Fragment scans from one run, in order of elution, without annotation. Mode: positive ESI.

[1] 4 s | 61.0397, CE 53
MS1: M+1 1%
50.4055 (3), 61.0400 (100)

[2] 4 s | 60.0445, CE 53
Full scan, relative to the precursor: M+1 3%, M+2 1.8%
60.0448 (100), 60.0812 (23)

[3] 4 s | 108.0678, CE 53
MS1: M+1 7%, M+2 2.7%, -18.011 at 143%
52.0445 (85), 54.0316 (100), 64.1077 (89), 65.1172 (95)

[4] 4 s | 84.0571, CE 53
54.6284 (39), 55.3454 (32), 56.0501 (100), 59.2757 (34), 65.0190 (37), 70.7214 (32), 72.5300 (41)

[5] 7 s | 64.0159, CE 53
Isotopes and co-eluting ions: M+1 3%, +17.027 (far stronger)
51.0370 (100), 53.0387 (96)

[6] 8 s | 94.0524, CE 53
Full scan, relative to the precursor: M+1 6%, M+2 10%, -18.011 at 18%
52.8753 (72), 73.7794 (79), 85.8735 (100), 87.5232 (84)

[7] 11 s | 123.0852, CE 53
61.0116 (8), 61.0283 (7), 80.0495 (8), 95.0607 (11), 95.0683 (13), 109.8998 (8), 123.0860 (100)

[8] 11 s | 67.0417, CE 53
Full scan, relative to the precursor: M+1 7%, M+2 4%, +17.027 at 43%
56.0524 (86), 60.0847 (78), 60.1687 (81), 60.9321 (91), 61.9921 (89), 62.8743 (100)

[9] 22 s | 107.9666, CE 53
97.1306 (93), 101.6655 (100)

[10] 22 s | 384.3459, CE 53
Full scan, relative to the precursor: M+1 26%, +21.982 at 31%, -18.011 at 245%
57.0740 (70), 57.9335 (74), 72.0521 (78), 87.0000 (77), 96.8787 (90), 235.1812 (82), 242.9633 (96), 301.3286 (100)

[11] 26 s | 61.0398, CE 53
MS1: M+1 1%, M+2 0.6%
50.4649 (2), 51.3126 (3), 54.3094 (2), 55.9589 (2), 61.0400 (100)

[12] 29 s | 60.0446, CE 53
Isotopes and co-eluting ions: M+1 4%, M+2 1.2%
60.0448 (100), 60.0812 (24)

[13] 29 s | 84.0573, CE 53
51.2322 (22), 53.5949 (23), 56.0499 (100), 63.6651 (23), 68.2274 (25), 77.3555 (27)

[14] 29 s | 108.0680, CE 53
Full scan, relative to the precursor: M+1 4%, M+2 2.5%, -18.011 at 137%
51.8057 (65), 66.0068 (77), 66.7337 (75), 89.3469 (100), 90.4307 (89)

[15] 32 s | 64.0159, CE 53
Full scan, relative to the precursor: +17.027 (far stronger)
56.3617 (100)

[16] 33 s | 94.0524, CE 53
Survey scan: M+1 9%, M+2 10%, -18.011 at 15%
53.9331 (70), 54.0343 (100), 87.9418 (92)

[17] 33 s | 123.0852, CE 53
80.0494 (14), 95.0608 (13), 95.0687 (9), 96.0442 (7), 123.0858 (100)

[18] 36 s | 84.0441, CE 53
56.0499 (28), 84.0446 (100)

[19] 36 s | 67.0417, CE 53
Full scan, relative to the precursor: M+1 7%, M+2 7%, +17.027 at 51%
66.0341 (99), 66.4692 (23), 67.0294 (100)

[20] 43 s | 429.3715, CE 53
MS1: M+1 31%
69.0050 (47), 91.0546 (100), 91.9511 (67), 114.0290 (66), 132.9646 (67), 285.0448 (62)

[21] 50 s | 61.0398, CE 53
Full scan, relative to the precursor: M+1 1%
56.4604 (3), 57.7012 (3), 61.0401 (100)

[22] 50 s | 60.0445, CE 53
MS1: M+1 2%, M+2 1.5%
56.3424 (1), 60.0448 (100)

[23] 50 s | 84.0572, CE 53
50.0372 (29), 54.9283 (32), 56.0500 (100), 69.9520 (38), 76.9391 (37)

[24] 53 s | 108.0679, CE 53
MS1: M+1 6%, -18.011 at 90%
51.4512 (20), 63.9944 (23), 65.1013 (20), 65.8455 (20), 71.3482 (20), 91.9519 (100), 92.0855 (25)

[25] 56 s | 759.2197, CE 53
55.0548 (47), 65.9259 (34), 66.8968 (27), 67.0545 (59), 79.0544 (51), 91.0578 (100), 91.9512 (37), 494.1068 (36), 654.8054 (42)

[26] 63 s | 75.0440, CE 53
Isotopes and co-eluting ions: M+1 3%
50.1588 (6), 50.3701 (6), 55.4106 (7), 73.5374 (7), 75.0443 (100)

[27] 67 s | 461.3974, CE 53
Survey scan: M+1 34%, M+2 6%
55.0548 (68), 56.9810 (22), 57.0705 (45), 67.0543 (49), 69.0702 (43), 81.0705 (29), 91.0547 (60), 105.9916 (31), 165.0919 (71), 324.3114 (30), 367.8587 (28), 429.3732 (47), 461.3994 (100)

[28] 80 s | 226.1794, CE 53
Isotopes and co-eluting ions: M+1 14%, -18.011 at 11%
53.9622 (25), 91.0550 (32), 127.0129 (100), 148.1713 (32)

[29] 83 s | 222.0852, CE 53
58.9201 (29), 58.9954 (71), 60.9183 (36), 79.0544 (55), 91.0546 (92), 91.9510 (41), 95.0497 (46), 103.0546 (100), 107.0498 (33), 132.0812 (45), 181.0270 (69)

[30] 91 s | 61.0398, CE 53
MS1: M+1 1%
50.4193 (2), 53.9391 (3), 54.8257 (3), 56.0853 (2), 61.0401 (100)

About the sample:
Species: Rattus norvegicus
Mass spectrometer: Thermo Q Exactive Orbitrap
Study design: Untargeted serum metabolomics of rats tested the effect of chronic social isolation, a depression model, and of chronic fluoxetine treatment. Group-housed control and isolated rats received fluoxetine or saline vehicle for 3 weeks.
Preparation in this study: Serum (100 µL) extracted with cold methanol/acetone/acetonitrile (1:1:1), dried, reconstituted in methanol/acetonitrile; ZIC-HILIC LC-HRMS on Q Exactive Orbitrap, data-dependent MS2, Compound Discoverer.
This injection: material: serum; dose: 15 mg/kg/day; treatment: fluoxetine; time: 3 weeks treatment; health: control (group housed)
Project: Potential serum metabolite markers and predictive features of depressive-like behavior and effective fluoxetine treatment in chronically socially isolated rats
